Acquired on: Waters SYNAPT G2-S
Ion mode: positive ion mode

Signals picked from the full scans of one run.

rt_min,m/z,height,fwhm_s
11.59,621.360,4.7e2,49
11.59,787.615,4.4e2,16
11.59,583.405,4.1e2,56
11.59,217.105,4.1e2,31
11.59,821.740,4.0e2,44
11.59,692.623,3.5e2,6
11.59,351.100,3.4e2,29
11.59,771.564,3.2e2,64
11.59,900.802,3.1e2,16
11.59,640.588,3.0e2,23
11.61,539.379,7.8e2,14
11.61,790.564,5.5e2,14
11.61,836.767,4.7e2,19
11.61,825.775,4.3e2,35
11.61,685.444,4.2e2,5
11.61,312.363,3.2e2,82
11.62,626.660,6.3e2,9
11.62,335.168,3.8e2,35
11.62,891.665,3.3e2,62
11.62,739.580,3.1e2,14
11.62,746.562,3.1e2,20
11.64,920.732,6.6e2,29
11.64,833.243,3.7e2,29
11.64,388.394,3.5e2,61
11.64,354.285,3.4e2,68
11.64,512.381,3.3e2,16
11.64,919.696,3.0e2,26
11.66,1019.774,6.7e3,4
11.66,327.253,4.6e3,5
11.66,1035.748,4.3e3,4
11.66,506.320,4.2e2,17
11.66,832.239,4.0e2,35
11.66,462.392,3.9e2,6
11.66,686.556,3.2e2,9
11.67,817.589,6.5e2,11
11.67,672.537,4.5e2,6
11.67,815.633,3.2e2,12
11.69,816.590,1.4e3,12
11.69,326.378,5.4e2,37
11.69,873.719,4.3e2,6
11.69,638.558,4.1e2,10
11.69,509.456,3.6e2,6
11.69,910.725,3.3e2,17
11.69,863.636,3.1e2,8
11.71,722.550,1.3e3,14
11.71,920.745,7.6e2,7
11.71,808.738,5.7e2,6
11.71,826.625,5.3e2,7
11.71,704.546,3.8e2,6
11.71,902.813,3.6e2,26
11.73,838.778,4.2e2,17
11.73,897.718,3.8e2,20
11.73,337.105,3.8e2,37
11.73,791.588,3.4e2,15
11.74,691.495,4.7e2,12
11.74,732.522,3.6e2,21
11.74,914.674,3.2e2,13
11.74,920.713,3.1e2,31
11.76,817.673,5.7e2,12
11.76,857.707,4.9e2,9
11.76,654.603,4.4e2,10
11.78,822.746,4.5e2,7
11.78,695.592,4.2e2,4
11.78,845.679,3.7e2,16
11.78,862.786,3.5e2,23
11.78,719.532,3.4e2,26
11.78,826.633,3.3e2,19
11.78,638.394,3.2e2,28
11.79,509.323,1.0e3,12
11.79,284.331,7.2e2,132
11.79,271.060,4.2e2,19
11.79,950.716,3.5e2,11
11.81,946.757,3.8e2,30
11.81,731.579,3.6e2,28
11.81,809.569,3.5e2,18
11.81,664.509,3.2e2,12
11.83,831.683,9.2e2,14
11.83,505.183,7.0e2,61
11.83,836.772,6.2e2,15
11.83,814.596,4.0e2,19
11.83,728.599,3.7e2,21
11.83,552.634,3.3e2,9
11.83,892.673,3.1e2,23
11.83,921.722,3.0e2,12
11.86,441.297,1.2e3,25
11.86,845.697,1.1e3,41
11.86,822.757,1.0e3,19
11.86,413.266,1.0e3,16
11.86,357.212,6.8e2,125
11.86,789.633,6.8e2,12
11.86,859.713,6.8e2,11
11.86,539.353,6.7e2,8
11.86,897.731,6.0e2,8
11.86,816.659,5.5e2,11
11.86,921.738,5.2e2,41
11.86,351.017,4.3e2,28
11.86,874.783,4.1e2,59
11.86,909.705,4.0e2,16
11.86,849.780,3.7e2,8
11.86,900.800,3.6e2,12
11.86,898.730,3.4e2,35
11.86,813.640,3.4e2,14
11.86,565.518,3.4e2,8
11.86,430.392,3.4e2,11
11.86,766.605,3.3e2,10
11.86,693.528,3.2e2,10
11.86,843.668,3.1e2,8
11.87,824.769,1.0e3,23
11.87,906.691,6.6e2,13
11.87,964.757,3.1e2,10
11.87,842.712,3.0e2,13
11.89,864.795,4.1e2,8
11.89,683.510,3.4e2,38
11.91,811.755,4.9e2,25
11.91,830.671,4.3e2,15
11.91,877.798,3.5e2,10
11.91,151.097,3.4e2,17
11.91,771.559,3.0e2,19
11.93,850.791,4.8e2,16
11.93,705.469,3.5e2,9
11.94,908.701,4.7e2,34
11.94,950.708,3.6e2,23
11.94,897.722,3.6e2,5
11.94,665.389,3.4e2,40
11.94,621.447,3.2e2,8
11.96,401.238,9.2e2,86
11.96,703.548,6.3e2,9
11.96,841.667,4.4e2,20
11.96,895.719,4.2e2,11
11.96,614.484,3.7e2,26
11.96,907.685,3.3e2,25
11.96,731.528,3.3e2,7
11.96,863.643,3.1e2,23
11.98,862.664,6.6e2,13
11.98,726.530,4.4e2,15
11.98,885.722,4.4e2,23
11.98,621.367,3.7e2,6
11.98,728.604,3.7e2,13
11.98,701.525,3.3e2,17
11.98,761.572,3.3e2,22
11.99,866.689,3.6e2,8
11.99,280.097,3.5e2,73
11.99,700.526,3.3e2,9
11.99,566.387,3.3e2,19
11.99,897.738,3.1e2,15
12.01,783.596,3.9e2,12
12.03,782.568,7.2e2,10
12.03,557.406,4.2e2,5
12.03,831.671,3.9e2,23
12.03,867.691,3.9e2,21
12.03,717.509,3.8e2,20
12.03,351.141,3.3e2,21
12.03,825.774,3.3e2,8
12.05,269.101,4.3e2,7
12.05,859.705,3.7e2,7
12.06,747.550,6.0e2,52
12.06,733.531,5.9e2,18
12.06,770.564,4.8e2,33
12.06,857.685,4.1e2,6
12.06,726.623,3.7e2,16
12.06,804.661,3.3e2,17
12.06,301.076,3.3e2,32
12.08,782.600,5.9e2,12
12.08,818.636,5.5e2,19
12.08,920.740,4.1e2,8
12.08,870.704,3.8e2,14
12.08,731.518,3.3e2,12
12.08,393.297,3.1e2,14
12.08,715.542,3.0e2,6
12.10,850.784,6.1e2,26
12.10,845.705,5.8e2,9
12.10,738.574,5.7e2,24
12.10,733.516,5.5e2,9
12.10,782.718,5.5e2,10
12.10,714.589,4.2e2,24
12.10,902.732,3.7e2,9
12.10,820.658,3.6e2,8
12.10,715.481,3.3e2,13
12.10,827.654,3.2e2,24
12.10,131.064,3.2e2,48
12.13,556.406,9.6e2,54
12.13,516.425,9.1e2,15
12.13,817.665,8.4e2,52
12.13,810.749,8.0e2,12
12.13,794.719,6.6e2,27
12.13,834.756,4.7e2,20
12.13,696.597,4.6e2,9
12.13,900.799,4.3e2,23
12.13,841.669,4.2e2,11
12.13,436.036,4.0e2,44
12.13,577.448,3.9e2,15
12.13,806.723,3.9e2,50
12.13,686.560,3.9e2,9
12.13,250.179,3.8e2,15
12.13,488.394,3.7e2,6
12.13,841.725,3.7e2,38
12.13,860.718,3.6e2,14
12.13,842.718,3.5e2,9
12.13,862.788,3.5e2,22
12.13,792.709,3.5e2,17
12.13,898.744,3.3e2,15
12.13,717.563,3.2e2,26
12.13,351.099,3.1e2,10
12.13,873.720,3.1e2,28
12.13,878.810,3.1e2,30
12.13,825.694,3.1e2,27
12.13,658.509,3.0e2,23
12.14,688.484,1.2e3,119
12.14,790.575,7.1e2,13
12.14,638.483,4.9e2,56
12.14,752.577,4.5e2,19
12.14,813.637,4.0e2,10
12.14,732.500,3.3e2,13
12.14,799.678,3.2e2,16
12.16,870.736,4.7e2,44
12.16,813.602,3.3e2,16
12.18,566.392,4.3e2,33
12.18,746.546,3.5e2,26
12.18,621.363,3.4e2,22
12.18,379.193,3.2e2,44
12.18,813.698,3.1e2,9
12.19,751.570,1.1e3,8
12.19,829.671,7.3e2,31
12.19,838.783,6.1e2,8
12.19,774.608,4.9e2,15
12.19,770.559,4.9e2,33
12.19,790.570,4.0e2,5
12.19,745.530,3.7e2,5
12.19,313.186,3.7e2,29
12.19,173.079,3.2e2,28
12.19,598.631,3.0e2,17
12.21,526.431,3.7e2,32
12.21,720.521,3.6e2,20
12.21,827.624,3.5e2,36
12.21,727.532,3.5e2,7
12.23,803.650,6.3e2,18
12.23,733.542,4.2e2,26
12.25,600.432,1.5e3,35
12.25,815.702,5.3e2,8
12.25,898.766,3.5e2,11
12.25,858.706,3.1e2,10
12.25,684.202,3.1e2,19
12.25,871.657,3.1e2,37
12.25,468.391,3.1e2,13
12.26,869.704,7.2e2,14
12.26,645.466,4.6e2,19
12.26,584.614,3.9e2,6
12.26,898.728,3.4e2,13
12.28,335.167,5.4e2,16
12.28,709.413,3.2e2,19
12.28,733.576,3.1e2,17
12.30,829.661,6.8e2,15
12.30,790.578,6.1e2,9
12.30,782.725,5.8e2,3
12.30,462.291,5.7e2,13
12.30,872.720,4.6e2,22
12.30,395.207,4.2e2,23
12.30,745.543,4.1e2,30
12.30,337.105,3.9e2,67
12.30,647.484,3.7e2,6
12.30,761.562,3.5e2,11
12.30,668.548,3.3e2,11
12.30,656.497,3.2e2,9
12.30,834.748,3.1e2,13
12.31,663.454,9.1e2,7
12.31,801.632,4.7e2,20
12.31,818.668,4.6e2,11
12.31,779.578,4.5e2,16
12.31,706.507,4.1e2,20
12.31,853.726,3.9e2,24
12.33,841.673,4.8e2,22
12.33,675.514,4.7e2,22
12.33,809.568,4.6e2,13
12.33,776.624,4.4e2,23
12.33,577.443,4.4e2,49
12.33,851.790,4.1e2,16
12.33,718.563,3.7e2,10
12.33,902.728,3.3e2,31
12.35,539.376,6.7e2,30
12.35,682.510,5.5e2,43
12.35,797.741,5.3e2,9
12.35,792.706,4.7e2,35
12.35,751.577,4.5e2,5
12.35,663.464,4.5e2,11
12.35,642.524,3.4e2,15
12.37,788.638,5.3e2,11
12.37,756.632,5.2e2,14
12.37,430.389,5.0e2,53
12.37,734.530,4.4e2,16
12.37,539.361,4.3e2,30
12.37,820.648,4.1e2,68
12.37,846.694,4.0e2,5
12.37,727.542,3.7e2,67
12.37,864.640,3.3e2,17
12.37,484.255,3.1e2,21
12.37,780.708,3.1e2,22
12.39,539.382,1.0e3,13
12.39,810.752,9.6e2,15
12.39,457.271,9.6e2,39
12.39,817.671,8.9e2,7
12.39,523.413,6.7e2,5
12.39,789.640,6.5e2,10
12.39,782.597,6.0e2,48
12.39,801.694,5.6e2,57
12.39,820.738,5.4e2,22
12.39,495.353,5.1e2,58
12.39,388.393,5.0e2,15
12.39,844.684,5.0e2,10
12.39,834.755,4.8e2,31
12.39,903.731,4.8e2,13
12.39,339.053,4.1e2,28
12.39,326.375,4.1e2,10
12.39,240.233,4.0e2,17
12.39,837.772,3.9e2,19
12.39,849.772,3.7e2,51
12.39,442.300,3.6e2,28
12.39,187.145,3.5e2,15
12.39,873.731,3.4e2,22
12.39,864.796,3.3e2,19
12.39,740.679,3.2e2,9
12.39,799.680,3.1e2,13
12.39,871.741,3.0e2,7
12.41,858.700,5.6e2,12
12.41,675.522,5.3e2,9
12.41,593.418,4.9e2,19
12.41,919.695,4.8e2,7
12.41,670.562,3.9e2,29
12.41,283.264,3.8e2,32
12.41,761.586,3.7e2,8
12.41,689.472,3.4e2,6
12.41,920.710,3.2e2,11
12.41,696.577,3.1e2,29
12.43,794.727,5.5e2,22
12.45,691.490,1.1e3,16
12.45,505.183,6.7e2,42
12.45,808.737,6.0e2,27
12.45,506.316,5.8e2,37
12.45,803.652,5.6e2,41
12.45,827.711,5.4e2,32
12.45,675.512,5.3e2,5
12.45,870.741,4.0e2,21
12.45,439.194,3.8e2,58
12.45,756.640,3.4e2,10
12.46,536.166,2.6e3,5
12.46,538.163,1.3e3,5
12.46,859.716,5.5e2,15
12.46,742.621,4.3e2,22
12.46,778.580,4.0e2,6
12.46,815.711,4.0e2,12
12.46,790.638,3.3e2,17
12.46,787.624,3.2e2,9
12.46,921.744,3.1e2,18
12.46,856.683,3.0e2,18
12.48,537.164,1.6e3,5
12.48,841.662,5.3e2,43
12.48,701.531,4.2e2,13
12.48,594.368,3.9e2,18
12.48,844.696,3.5e2,7
12.48,640.585,3.4e2,11
12.48,230.141,3.2e2,29
12.48,715.486,3.1e2,19
12.50,258.280,6.2e2,7
12.50,803.641,4.7e2,7
12.50,734.541,3.9e2,43
12.50,537.489,3.7e2,17
12.50,177.113,3.4e2,22
12.51,668.618,6.1e3,7
12.51,919.713,5.4e2,26
12.51,814.591,5.0e2,15
12.51,517.334,3.9e2,59
12.51,556.442,3.7e2,82
12.53,826.617,5.1e2,16
12.53,876.710,5.1e2,28
12.53,797.745,4.2e2,10
12.53,789.648,3.2e2,14
12.53,775.618,3.2e2,11
12.55,667.455,4.5e2,8
12.55,326.378,4.2e2,37
12.55,791.582,3.4e2,7
12.55,944.741,3.3e2,13
12.55,702.535,3.3e2,32
12.55,689.536,3.1e2,18
12.55,733.574,3.0e2,19
12.57,778.572,7.0e2,33
12.57,864.675,4.9e2,61
12.57,820.559,3.7e2,21
12.57,700.519,3.2e2,43
12.58,689.481,7.2e2,21
12.58,867.681,5.0e2,4
12.58,577.336,4.2e2,50
12.58,829.676,4.1e2,27
12.58,395.204,3.9e2,18
12.58,621.456,3.4e2,14
12.58,825.782,3.1e2,12
12.58,483.220,3.1e2,37
12.60,846.704,6.0e2,17
12.60,485.302,4.6e2,11
12.60,832.693,4.6e2,20
12.60,869.710,3.7e2,12
12.62,638.608,1.5e3,8
